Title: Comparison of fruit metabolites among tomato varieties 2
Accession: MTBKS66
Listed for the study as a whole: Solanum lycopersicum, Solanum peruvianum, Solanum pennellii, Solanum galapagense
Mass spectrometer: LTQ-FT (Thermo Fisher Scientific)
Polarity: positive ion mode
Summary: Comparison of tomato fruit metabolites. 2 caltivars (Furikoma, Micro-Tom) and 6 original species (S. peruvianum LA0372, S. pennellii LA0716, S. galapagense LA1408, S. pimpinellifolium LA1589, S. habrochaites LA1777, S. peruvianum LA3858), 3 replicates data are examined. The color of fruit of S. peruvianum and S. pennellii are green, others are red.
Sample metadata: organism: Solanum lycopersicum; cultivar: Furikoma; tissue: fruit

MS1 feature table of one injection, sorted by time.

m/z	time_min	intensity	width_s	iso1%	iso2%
253.086	36.17	6.8e3	22	-	-
610.274	36.20	3.4e4	1033	-	-
1103.708	36.20	1.4e4	57	-	-
271.188	36.20	1.3e4	39	-	-
540.621	36.20	8.5e3	28	-	-
142.097	36.23	1.9e4	12	-	-
610.305	36.23	6.3e3	54	-	-
309.998	36.25	1.4e4	11	-	-
381.036	36.28	2.1e4	25	-	-
327.006	36.28	2.0e4	19	-	-
266.229	36.28	4.9e3	17	-	-
331.003	36.30	3.3e4	17	-	-
237.187	36.30	5.4e3	11	-	-
382.030	36.35	1.6e4	8	-	-
207.159	36.35	8.2e3	68	-	-
381.036	36.38	1.9e4	14	-	-
143.061	36.38	6.5e3	28	-	-
249.206	36.41	3.6e4	8	26	-
239.212	36.41	1.3e4	74	-	-
143.118	36.41	1.2e4	13	-	-
811.609	36.41	7.8e3	16	-	-
756.557	36.43	7.8e3	52	-	-
783.605	36.43	7.2e3	21	-	-
1125.688	36.46	1.0e4	38	-	-
235.177	36.49	3.3e4	8	-	-
235.175	36.49	8.9e3	14	-	-
378.047	36.49	8.6e3	39	-	-
1123.644	36.49	6.8e3	31	-	-
810.952	36.49	5.6e3	16	-	-
782.505	36.51	7.6e3	44	-	-
810.436	36.54	1.4e4	220	83	-
609.311	36.54	6.9e3	41	-	-
267.236	36.54	6.9e3	19	-	-
249.206	36.59	3.7e4	25	-	-
309.998	36.59	1.8e4	21	-	-
224.186	36.59	1.3e4	35	-	-
785.559	36.62	8.8e3	10	-	-
1102.668	36.62	6.4e3	16	-	-
142.098	36.64	2.6e4	19	-	-
518.326	36.64	1.2e4	8	-	-
1119.693	36.64	4.8e3	17	-	-
790.566	36.67	6.0e3	8	-	-
1120.735	36.70	1.1e4	95	-	-
380.040	36.70	5.8e3	60	-	-
380.043	36.72	6.4e3	92	-	-
810.399	36.75	2.7e4	221	38	-
308.001	36.75	1.6e4	29	-	-
382.030	36.75	1.6e4	111	-	-
545.945	36.75	1.2e4	22	-	-
786.576	36.75	7.2e3	24	-	-
843.458	36.75	4.6e3	10	-	-
142.098	36.78	2.2e4	11	-	-
294.264	36.78	7.0e3	22	-	-
271.188	36.80	9.6e3	44	-	-
378.020	36.80	5.7e3	10	-	-
785.609	36.83	1.1e4	106	-	-
787.593	36.83	8.0e3	16	-	-
376.023	36.83	6.5e3	81	-	-
811.441	36.83	5.8e3	27	-	-
329.006	36.88	9.0e3	21	-	-
783.606	36.88	8.2e3	6	-	-
309.998	36.91	1.9e4	49	-	-
540.939	36.91	1.6e4	60	-	-
774.567	36.94	7.7e3	27	-	-
249.206	36.99	3.3e4	16	-	-
541.617	36.99	1.1e4	30	-	-
1495.760	37.01	9.2e3	17	-	-
343.267	37.01	9.2e3	11	-	-
1123.644	37.01	6.6e3	40	-	-
381.036	37.04	2.3e4	33	-	-
249.206	37.07	3.5e4	16	-	-
812.423	37.07	1.0e4	68	-	-
540.956	37.07	7.7e3	155	-	-
1141.666	37.07	7.3e3	6	-	-
1102.664	37.07	5.9e3	13	-	-
609.319	37.07	4.7e3	14	-	-
381.036	37.17	2.4e4	25	-	-
610.304	37.20	6.4e3	13	-	-
540.604	37.25	1.7e4	77	-	-
143.061	37.25	7.7e3	33	-	-
541.275	37.25	6.6e3	11	-	-
609.311	37.25	6.4e3	30	-	-
411.771	37.25	5.5e3	17	-	-
833.521	37.28	8.8e3	33	-	-
843.459	37.30	6.9e3	19	-	-
236.187	37.30	4.5e3	16	-	-
142.098	37.33	2.1e4	6	-	-
239.212	37.33	1.1e4	22	-	-
546.279	37.33	8.0e3	8	-	-
249.206	37.36	3.0e4	8	-	-
1132.747	37.36	5.8e3	8	-	-
780.574	37.38	1.2e4	233	-	-
541.276	37.41	9.8e3	9	-	-
345.283	37.41	7.1e3	33	-	-
781.525	37.41	4.6e3	11	-	-
249.206	37.44	3.2e4	9	-	-
540.604	37.46	1.8e4	87	-	-
790.562	37.46	1.1e4	38	-	-
1101.663	37.46	7.4e3	85	-	-
810.952	37.49	4.9e3	14	-	-
810.384	37.52	1.1e4	25	-	-
787.595	37.54	7.3e3	44	-	-
546.280	37.57	8.9e3	17	-	-
377.046	37.57	8.0e3	32	-	-
380.042	37.57	7.5e3	87	-	-
698.486	37.57	7.4e3	11	-	-
250.210	37.57	5.5e3	6	-	-
143.118	37.59	1.3e4	49	-	-
609.312	37.59	7.0e3	28	-	-
266.233	37.62	3.4e4	14	-	-
309.998	37.62	1.8e4	21	-	-
730.542	37.65	5.2e3	17	-	-
288.254	37.70	2.5e4	11	-	-
784.521	37.70	4.9e3	25	-	-
142.098	37.73	2.0e4	13	-	-
381.036	37.73	2.0e4	14	-	-
782.504	37.73	7.2e3	76	-	-
1119.691	37.73	5.2e3	16	-	-
817.517	37.75	9.8e3	100	-	-
545.946	37.75	9.6e3	32	-	-
610.296	37.78	1.2e4	35	-	-
1139.616	37.78	6.6e3	22	-	-
478.294	37.80	3.2e4	11	-	-
540.939	37.83	1.4e4	39	-	-
376.050	37.83	5.5e3	13	-	-
381.036	37.86	2.4e4	43	-	-
343.267	37.86	1.4e4	33	-	-
810.606	37.86	1.2e4	36	-	-
249.204	37.86	5.4e3	41	-	-
810.886	37.88	1.2e4	22	-	-
610.305	37.91	4.7e3	17	-	-
309.998	37.94	1.8e4	36	-	-
249.207	37.96	3.2e4	8	-	-
774.568	37.96	7.8e3	58	-	-
541.617	37.99	1.4e4	11	-	-
198.185	37.99	9.5e3	17	-	-
381.031	37.99	5.3e3	35	-	-
794.240	38.01	1.5e4	6	-	-
790.562	38.01	1.0e4	19	-	-
415.217	38.01	7.8e3	6	-	-
846.448	38.04	2.1e4	9	67	-
415.207	38.04	1.8e4	11	-	-
432.233	38.04	1.5e4	9	-	-
649.388	38.04	1.2e4	8	-	-
143.118	38.04	9.9e3	14	-	-
867.375	38.04	9.5e3	6	-	-
1124.648	38.04	5.8e3	24	-	-
783.509	38.04	5.4e3	16	-	-
358.369	38.07	2.2e4	8	-	-
446.255	38.07	1.4e4	13	-	-
460.271	38.09	1.0e4	6	-	-
341.251	38.12	7.3e3	21	-	-
782.588	38.17	2.9e4	20	-	-
698.487	38.20	7.6e3	28	-	-
415.199	38.20	7.1e3	10	-	-
784.521	38.20	7.0e3	17	-	-
267.236	38.20	5.0e3	6	-	-
266.236	38.20	3.8e3	10	-	-
249.206	38.22	2.9e4	30	-	-
785.624	38.22	4.0e3	10	-	-
774.567	38.33	8.6e3	13	-	-
541.618	38.36	1.3e4	27	-	-
143.118	38.36	8.4e3	41	-	-
309.998	38.38	1.4e4	11	-	-
698.487	38.38	1.2e4	49	-	-
540.622	38.38	8.3e3	67	-	-
786.577	38.38	7.6e3	21	-	-
377.046	38.38	6.3e3	17	-	-
250.210	38.38	4.8e3	9	-	-
747.523	38.41	7.2e3	13	-	-
327.272	38.44	8.6e3	30	-	-
469.347	38.46	8.5e3	16	-	-
376.022	38.46	6.5e3	88	-	-
266.233	38.49	3.2e4	11	-	-
540.939	38.49	1.5e4	32	62	-
812.424	38.49	9.1e3	17	-	-
610.214	38.49	7.2e3	56	-	-
811.607	38.49	6.1e3	21	-	-
782.504	38.49	5.5e3	32	-	-
781.541	38.51	1.0e4	57	-	-
780.574	38.51	7.3e3	19	-	-
611.278	38.51	7.1e3	11	-	-
376.050	38.51	5.0e3	8	-	-
235.229	38.51	4.1e3	19	-	-
249.206	38.54	2.8e4	10	-	-
142.098	38.57	1.8e4	14	-	-
758.541	38.57	6.1e3	10	-	-
742.544	38.59	6.9e3	22	-	-
380.043	38.59	6.1e3	43	-	-
1139.615	38.59	4.6e3	19	-	-
381.036	38.62	2.0e4	35	-	-
609.311	38.62	6.2e3	19	-	-
308.001	38.65	1.8e4	98	-	-
782.602	38.65	1.3e4	216	57	-
810.450	38.65	5.2e3	21	-	-
784.557	38.67	3.1e4	17	-	-
382.030	38.67	1.6e4	17	-	-
810.436	38.67	1.2e4	59	-	-
812.424	38.67	9.4e3	24	-	-
198.185	38.67	8.9e3	43	-	-
